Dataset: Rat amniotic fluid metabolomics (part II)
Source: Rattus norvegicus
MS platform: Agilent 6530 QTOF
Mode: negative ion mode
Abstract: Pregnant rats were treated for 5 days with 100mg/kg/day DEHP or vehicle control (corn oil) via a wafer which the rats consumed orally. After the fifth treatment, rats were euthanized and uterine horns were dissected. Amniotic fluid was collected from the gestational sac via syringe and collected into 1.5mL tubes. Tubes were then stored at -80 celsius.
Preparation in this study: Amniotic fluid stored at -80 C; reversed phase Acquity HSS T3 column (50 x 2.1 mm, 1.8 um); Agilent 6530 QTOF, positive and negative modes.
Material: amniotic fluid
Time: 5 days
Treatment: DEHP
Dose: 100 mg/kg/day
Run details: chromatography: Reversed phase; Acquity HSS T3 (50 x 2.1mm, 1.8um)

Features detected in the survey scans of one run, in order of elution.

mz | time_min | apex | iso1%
744.292 | 22.25 | 2.0e3 | 39
728.245 | 22.25 | 1.6e3 | 34
361.203 | 22.25 | 1.4e3 | -
298.245 | 22.25 | 1.2e3 | -
640.256 | 22.25 | 1.1e3 | -
668.272 | 22.25 | 1.1e3 | -
794.580 | 22.25 | 1.0e3 | -
180.899 | 22.25 | 1.0e3 | -
660.260 | 22.26 | 2.6e3 | -
806.501 | 22.26 | 1.4e3 | 59
225.063 | 22.26 | 1.1e3 | -
339.216 | 22.26 | 1.1e3 | -
457.145 | 22.26 | 9.9e2 | -
171.138 | 22.26 | 9.4e2 | -
680.243 | 22.26 | 9.4e2 | -
710.245 | 22.26 | 9.1e2 | -
159.946 | 22.27 | 2.8e3 | -
115.956 | 22.27 | 2.4e3 | -
413.243 | 22.27 | 1.7e3 | -
317.176 | 22.27 | 1.6e3 | -
694.265 | 22.27 | 1.3e3 | -
227.201 | 22.27 | 1.2e3 | -
662.264 | 22.27 | 1.2e3 | 40
734.266 | 22.27 | 1.1e3 | -
556.316 | 22.28 | 3.1e3 | 39
520.264 | 22.28 | 2.0e3 | -
634.331 | 22.28 | 1.8e3 | 41
170.870 | 22.28 | 1.7e3 | -
973.624 | 22.28 | 1.0e3 | -
874.250 | 22.28 | 9.7e2 | 51
203.885 | 22.28 | 1.6e3 | -
450.271 | 22.28 | 1.4e3 | -
215.870 | 22.28 | 1.2e3 | -
295.226 | 22.28 | 1.1e3 | -
384.256 | 22.28 | 9.1e2 | -
160.842 | 22.29 | 2.5e3 | -
191.861 | 22.29 | 1.1e3 | -
257.820 | 22.29 | 9.4e2 | -
502.292 | 22.30 | 3.9e3 | -
313.270 | 22.30 | 2.7e3 | 20
209.833 | 22.30 | 1.0e3 | -
363.241 | 22.30 | 9.7e2 | -
187.874 | 22.30 | 9.1e2 | -
207.837 | 22.31 | 2.5e3 | -
251.200 | 22.31 | 1.9e3 | -
488.244 | 22.31 | 1.6e3 | -
232.916 | 22.31 | 1.3e3 | -
345.244 | 22.32 | 2.1e3 | -
102.947 | 22.33 | 2.6e3 | -
398.328 | 22.33 | 1.0e3 | -
446.904 | 22.33 | 9.9e2 | -
508.875 | 22.33 | 1.2e3 | -
604.318 | 22.33 | 1.2e3 | -
271.835 | 22.33 | 1.0e3 | -
149.918 | 22.33 | 9.9e2 | -
182.899 | 22.33 | 9.9e2 | -
304.914 | 22.34 | 2.2e3 | -
594.282 | 22.34 | 1.2e3 | -
205.840 | 22.35 | 2.7e3 | -
201.889 | 22.35 | 2.6e3 | -
192.928 | 22.35 | 2.4e3 | -
440.888 | 22.35 | 1.5e3 | -
368.889 | 22.35 | 1.1e3 | -
221.117 | 22.35 | 9.2e2 | -
506.131 | 22.36 | 1.7e3 | -
198.932 | 22.36 | 1.6e3 | -
386.282 | 22.36 | 1.2e3 | -
616.358 | 22.36 | 1.2e3 | -
580.318 | 22.37 | 3.3e3 | 30
516.154 | 22.37 | 2.7e3 | 39
165.895 | 22.37 | 2.1e3 | -
658.335 | 22.37 | 1.9e3 | 33
512.191 | 22.37 | 1.6e3 | -
496.103 | 22.37 | 9.1e2 | -
702.322 | 22.38 | 4.3e3 | 26
638.277 | 22.38 | 4.2e3 | 43
528.309 | 22.38 | 4.1e3 | 29
502.292 | 22.38 | 4.1e3 | 32
492.113 | 22.38 | 2.9e3 | -
832.281 | 22.38 | 1.9e3 | 32
498.188 | 22.38 | 1.8e3 | -
686.278 | 22.38 | 1.4e3 | 52
398.275 | 22.38 | 1.3e3 | -
692.291 | 22.38 | 1.3e3 | -
714.274 | 22.38 | 1.3e3 | -
760.275 | 22.38 | 9.3e2 | -
624.305 | 22.38 | 4.2e3 | 30
652.293 | 22.38 | 3.9e3 | 45
764.291 | 22.38 | 3.3e3 | 28
421.203 | 22.38 | 2.8e3 | 31
832.516 | 22.38 | 1.7e3 | 59
483.237 | 22.38 | 1.7e3 | -
506.327 | 22.38 | 1.7e3 | 38
400.213 | 22.38 | 1.4e3 | -
770.309 | 22.38 | 1.3e3 | 50
514.191 | 22.38 | 1.1e3 | -
754.261 | 22.38 | 1.1e3 | -
457.140 | 22.38 | 9.6e2 | -
526.186 | 22.38 | 9.4e2 | -
275.200 | 22.39 | 4.5e3 | -
